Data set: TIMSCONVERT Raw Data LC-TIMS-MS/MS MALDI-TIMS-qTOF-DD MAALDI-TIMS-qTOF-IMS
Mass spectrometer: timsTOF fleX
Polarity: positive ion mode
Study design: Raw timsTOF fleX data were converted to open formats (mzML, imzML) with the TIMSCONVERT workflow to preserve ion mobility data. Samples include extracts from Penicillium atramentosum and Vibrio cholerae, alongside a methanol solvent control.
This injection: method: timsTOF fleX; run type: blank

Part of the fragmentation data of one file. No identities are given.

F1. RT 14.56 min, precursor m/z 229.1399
(229.142 67)
(229.144 100)
(229.147 25)

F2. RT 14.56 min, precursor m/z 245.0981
(162.089 61)
(213.074 100)

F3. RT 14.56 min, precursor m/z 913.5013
(133.089 21)
(177.121 18)
(200.245 19)
(853.474 21)
(880.409 17)
(913.495 24)
(913.499 44)
(913.504 100)
(913.509 32)
(913.514 40)

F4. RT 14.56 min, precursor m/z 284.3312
(268.302 2)
(284.331 25)
(284.334 100)

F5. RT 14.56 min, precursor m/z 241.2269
(111.118 93)
(123.107 62)
(186.224 62)
(198.224 61)
(199.229 100)
(241.227 65)
(241.229 92)

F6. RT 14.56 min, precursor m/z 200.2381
(116.144 4)
(116.146 7)
(116.147 1)
(200.238 46)
(200.241 100)

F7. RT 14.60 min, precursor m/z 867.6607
(107.968 37)
(141.075 100)
(560.532 11)
(561.524 24)
(799.541 11)
(831.550 14)
(865.617 18)
(865.622 45)
(865.636 20)
(865.650 24)

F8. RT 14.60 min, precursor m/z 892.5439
(105.069 50)
(105.070 87)
(133.087 37)
(133.089 65)
(149.100 41)
(832.516 31)
(892.539 100)
(892.544 44)
(892.548 63)
(892.553 51)

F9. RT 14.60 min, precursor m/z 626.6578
(626.631 7)
(626.639 4)
(626.655 30)
(626.659 33)
(626.663 100)
(626.667 14)
(626.754 2)

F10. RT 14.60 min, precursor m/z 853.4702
(123.945 17)
(187.090 15)
(718.119 2)
(720.153 8)
(791.256 5)
(851.421 8)
(853.465 100)
(853.474 55)

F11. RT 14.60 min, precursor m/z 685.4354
(148.986 3)
(201.120 4)
(619.531 4)
(673.891 7)
(683.550 4)
(685.439 100)

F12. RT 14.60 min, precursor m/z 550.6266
(550.535 1)
(550.628 23)
(550.631 100)
(550.635 39)
(550.769 1)

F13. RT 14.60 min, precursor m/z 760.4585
(105.070 45)
(105.072 24)
(117.093 17)
(133.085 15)
(133.089 25)
(149.098 17)
(160.085 15)
(166.095 19)
(760.459 24)
(760.468 100)

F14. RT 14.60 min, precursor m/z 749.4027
(106.075 9)
(115.111 8)
(186.092 7)
(618.194 8)
(626.326 7)
(680.463 7)
(745.460 10)
(749.396 20)
(749.409 45)
(749.413 100)

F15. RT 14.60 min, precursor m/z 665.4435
(101.061 26)
(173.116 15)
(211.109 19)
(289.247 24)
(482.163 16)
(595.384 17)
(650.449 20)
(661.495 34)
(665.443 100)
(665.451 28)

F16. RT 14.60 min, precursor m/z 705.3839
(171.066 10)
(463.209 8)
(570.109 9)
(603.191 8)
(641.269 9)
(670.065 7)
(670.417 8)
(703.374 7)
(705.379 46)
(705.387 100)

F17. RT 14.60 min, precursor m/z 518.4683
(98.084 10)
(198.151 14)
(211.185 21)
(516.459 4)
(518.465 24)
(518.469 43)
(518.472 78)
(518.476 100)

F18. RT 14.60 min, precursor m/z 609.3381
(609.342 100)
(609.346 23)
(609.374 1)
(609.378 1)

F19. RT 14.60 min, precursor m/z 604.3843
(121.066 33)
(163.078 30)
(177.132 100)
(263.168 52)
(263.170 47)
(531.303 28)
(602.395 31)
(604.383 59)
(604.387 28)
(604.391 100)

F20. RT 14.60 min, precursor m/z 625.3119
(355.210 3)
(623.320 3)
(625.318 100)

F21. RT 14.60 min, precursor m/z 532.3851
(118.121 21)
(130.161 20)
(221.140 20)
(321.246 25)
(515.361 38)
(515.365 29)
(532.378 43)
(532.385 100)
(532.389 55)
(532.393 22)

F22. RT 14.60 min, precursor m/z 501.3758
(102.127 26)
(165.094 24)
(194.121 15)
(366.248 22)
(501.373 19)
(501.376 100)

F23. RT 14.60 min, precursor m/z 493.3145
(98.036 6)
(125.056 7)
(171.066 6)
(172.089 7)
(249.070 8)
(493.313 62)
(493.317 100)
(493.320 31)

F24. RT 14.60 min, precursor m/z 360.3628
(119.083 12)
(268.299 6)
(360.366 100)

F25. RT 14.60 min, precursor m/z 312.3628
(227.993 3)
(312.361 23)
(312.364 52)
(312.367 100)

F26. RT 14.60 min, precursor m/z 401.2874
(170.119 8)
(199.077 5)
(299.165 5)
(366.348 4)
(401.286 49)
(401.289 56)
(401.292 100)

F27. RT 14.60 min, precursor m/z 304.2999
(212.236 1)
(212.238 4)
(212.240 8)
(212.242 6)
(304.301 50)
(304.303 100)

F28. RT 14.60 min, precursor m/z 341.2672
(135.082 8)
(136.077 8)
(147.119 5)
(278.159 5)
(301.073 6)
(301.076 8)
(301.081 6)
(341.265 24)
(341.268 40)
(341.271 100)

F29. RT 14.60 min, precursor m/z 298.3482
(98.105 6)
(129.101 3)
(186.222 4)
(186.224 9)
(186.962 2)
(280.261 5)
(298.348 100)
(298.351 79)

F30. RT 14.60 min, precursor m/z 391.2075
(104.994 16)
(133.107 20)
(189.018 10)
(302.938 14)
(323.050 17)
(333.154 15)
(350.064 19)
(391.204 48)
(391.207 100)
(391.210 24)
